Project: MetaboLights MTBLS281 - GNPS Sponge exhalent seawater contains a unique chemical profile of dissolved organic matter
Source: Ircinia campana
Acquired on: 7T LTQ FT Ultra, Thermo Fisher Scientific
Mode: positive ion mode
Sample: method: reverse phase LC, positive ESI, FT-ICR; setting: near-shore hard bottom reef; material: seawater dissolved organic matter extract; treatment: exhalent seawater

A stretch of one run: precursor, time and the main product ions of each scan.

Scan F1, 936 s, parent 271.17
Big peaks [> 40 %]: 253.140 | Mid-size peaks [10–40 %]: 149.126,205.094,215.089,225.092,233.021 | Small peaks [≤ 10 %]: 147.150,151.142,175.015,181.115,200.986,203.130,211.137,227.028,229.140,235.167,243.111,254.061

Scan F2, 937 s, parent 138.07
Big peaks [> 40 %]: 95.942 | Mid-size peaks [10–40 %]: 110.003,119.857 | Small peaks [≤ 10 %]: 94.961,109.020,121.117

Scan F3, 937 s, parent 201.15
Big peaks [> 40 %]: 183.031 | Mid-size peaks [10–40 %]: 145.037,159.021,173.100 | Small peaks [≤ 10 %]: 151.097,155.056,155.864,156.949,159.948

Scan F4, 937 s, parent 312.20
Big peaks [> 40 %]: 267.003,294.126,295.134 | Mid-size peaks [10–40 %]: 240.139,269.137,276.147 | Small peaks [≤ 10 %]: 190.027,218.188,251.973,253.130,256.083,258.199,266.183,268.128,279.988,284.063

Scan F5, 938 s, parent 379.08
Big peaks [> 40 %]: 361.079 | Mid-size peaks [10–40 %]: 251.074,329.059,333.099,343.071,360.103 | Small peaks [≤ 10 %]: 233.137,234.153,316.189,317.207,332.194,334.065,362.164

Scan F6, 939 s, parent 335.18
Big peaks [> 40 %]: 317.041 | Mid-size peaks [10–40 %]: 289.086,299.097 | Small peaks [≤ 10 %]: 207.040,271.217,275.115,307.063

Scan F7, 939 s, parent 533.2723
Big peaks [> 40 %]: 515.128 | Mid-size peaks [10–40 %]: 267.085,487.282,497.186,516.079 | Small peaks [≤ 10 %]: 193.170,249.018,405.119,469.188,471.289,473.290,488.088,514.174

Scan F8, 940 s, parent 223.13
Big peaks [> 40 %]: 204.971 | Mid-size peaks [10–40 %]: 163.045,177.088,180.955 | Small peaks [≤ 10 %]: 135.063,149.025,165.116,167.198,178.069,187.067,195.074

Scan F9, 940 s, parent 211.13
Big peaks [> 40 %]: 193.029 | Mid-size peaks [10–40 %]: 138.954,151.063,169.079,175.071 | Small peaks [≤ 10 %]: 153.086,165.059,167.148,183.112,195.979

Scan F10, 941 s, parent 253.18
Big peaks [> 40 %]: 235.052 | Mid-size peaks [10–40 %]: 207.139,217.110 | Small peaks [≤ 10 %]: 125.034,163.085,165.051,193.196,197.178,203.112,225.144

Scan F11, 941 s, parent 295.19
Big peaks [> 40 %]: 277.052 | Mid-size peaks [10–40 %]: 249.096,259.075 | Small peaks [≤ 10 %]: 235.225,267.057

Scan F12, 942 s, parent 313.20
Big peaks [> 40 %]: 295.129 | Mid-size peaks [10–40 %]: 253.082,267.113,268.065,269.133,271.091,277.009,285.188 | Small peaks [≤ 10 %]: 205.072,221.120,233.256,239.199,241.258,249.119,251.266,255.032,281.207,296.243

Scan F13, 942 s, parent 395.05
Big peaks [> 40 %]: 377.018 | Mid-size peaks [10–40 %]: 249.015,266.984,349.154,359.087,376.184 | Small peaks [≤ 10 %]: 199.202,200.013,250.033,267.900,326.814,331.142,351.083,367.124

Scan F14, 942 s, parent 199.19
Big peaks [> 40 %]: 181.028 | Mid-size peaks [10–40 %]: 82.924,83.943,107.039,149.127,153.028,157.000,158.065,170.963 | Small peaks [≤ 10 %]: 70.041,82.096,87.014,94.014,97.058,98.090,107.895,122.131,135.046,139.066,163.058,182.105,184.238

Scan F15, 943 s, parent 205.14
Big peaks [> 40 %]: 86.901,145.047,163.008,187.122 | Mid-size peaks [10–40 %]: 159.123,177.031 | Small peaks [≤ 10 %]: 149.033,160.949,175.070

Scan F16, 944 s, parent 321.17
Big peaks [> 40 %]: 303.038 | Mid-size peaks [10–40 %]: 275.062,285.017 | Small peaks [≤ 10 %]: 233.208,256.998,259.266,261.066,279.207,293.002

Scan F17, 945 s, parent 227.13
Big peaks [> 40 %]: 209.075 | Mid-size peaks [10–40 %]: 167.013,171.100,180.974,185.057,199.043 | Small peaks [≤ 10 %]: 167.957,168.988,190.988,195.108,210.012

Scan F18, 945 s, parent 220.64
Big peaks [> 40 %]: 203.083 | Mid-size peaks [10–40 %]: 160.984,163.095,174.985,177.843,179.038,192.107,193.089,202.140 | Small peaks [≤ 10 %]: 109.061,121.119,125.067,126.990,151.161,162.082,165.176,174.097,176.191,177.034,185.224,188.066,205.068

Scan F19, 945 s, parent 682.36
Big peaks [> 40 %]: 664.154 | Mid-size peaks [10–40 %]: 554.319,555.429,601.188,620.029,646.324,654.808,663.297,665.071,672.697,673.289 | Small peaks [≤ 10 %]: 446.158,472.289,565.233,577.364,582.878,603.602,609.364,623.905,638.205,639.218,647.360

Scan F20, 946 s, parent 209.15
Big peaks [> 40 %]: 191.021 | Mid-size peaks [10–40 %]: 148.970,151.040,162.952,166.966,181.029 | Small peaks [≤ 10 %]: 133.102,137.040,153.026,164.901,173.108,192.075

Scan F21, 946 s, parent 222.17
Big peaks [> 40 %]: 147.977,204.078,205.049 | Mid-size peaks [10–40 %]: 87.938,101.882,116.023,129.964,180.027 | Small peaks [≤ 10 %]: 98.030,144.082,146.969,161.998,164.160,176.030,178.184,194.022

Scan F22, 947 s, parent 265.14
Big peaks [> 40 %]: 247.033 | Mid-size peaks [10–40 %]: 205.063,219.040 | Small peaks [≤ 10 %]: 203.078,221.171,223.046,229.103,237.073

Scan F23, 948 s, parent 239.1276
Big peaks [> 40 %]: 163.022 | Mid-size peaks [10–40 %]: 179.048,221.050 | Small peaks [≤ 10 %]: 197.048

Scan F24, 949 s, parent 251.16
Big peaks [> 40 %]: 233.042 | Mid-size peaks [10–40 %]: 205.071,209.050 | Small peaks [≤ 10 %]: 163.072,173.126,176.966,191.194,201.141,207.014,215.178,223.047

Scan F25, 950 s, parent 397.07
Big peaks [> 40 %]: 378.990 | Mid-size peaks [10–40 %]: 219.078,251.108,269.093 | Small peaks [≤ 10 %]: 201.101,221.216,233.126,351.065,352.137,361.152,378.034

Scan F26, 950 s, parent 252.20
Big peaks [> 40 %]: 207.020,234.081 | Mid-size peaks [10–40 %]: 192.175,206.004,210.013,224.146 | Small peaks [≤ 10 %]: 126.096,153.944,182.225,208.203,209.044,215.954,220.101,235.181

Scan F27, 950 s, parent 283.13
Big peaks [> 40 %]: 255.102,265.082 | Mid-size peaks [10–40 %]: 237.158,247.074 | Small peaks [≤ 10 %]: 223.090

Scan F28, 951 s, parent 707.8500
Big peaks [> 40 %]: 689.013,690.202 | Mid-size peaks [10–40 %]: 663.180,671.317,689.608 | Small peaks [≤ 10 %]: 342.256,383.139,518.271,583.137,635.385,636.364,642.235,647.236,649.676,659.052,661.820,672.294,679.121,680.367

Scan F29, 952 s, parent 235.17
Big peaks [> 40 %]: 217.108 | Mid-size peaks [10–40 %]: 175.061,179.055,189.118,193.079,207.096 | Small peaks [≤ 10 %]: 151.002,161.044,163.200,171.190,177.087,191.044,192.167,199.128,218.148

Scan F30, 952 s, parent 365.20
Big peaks [> 40 %]: 347.023 | Mid-size peaks [10–40 %]: 319.103,329.132,348.011 | Small peaks [≤ 10 %]: 219.193,301.190,320.161,337.230,346.126
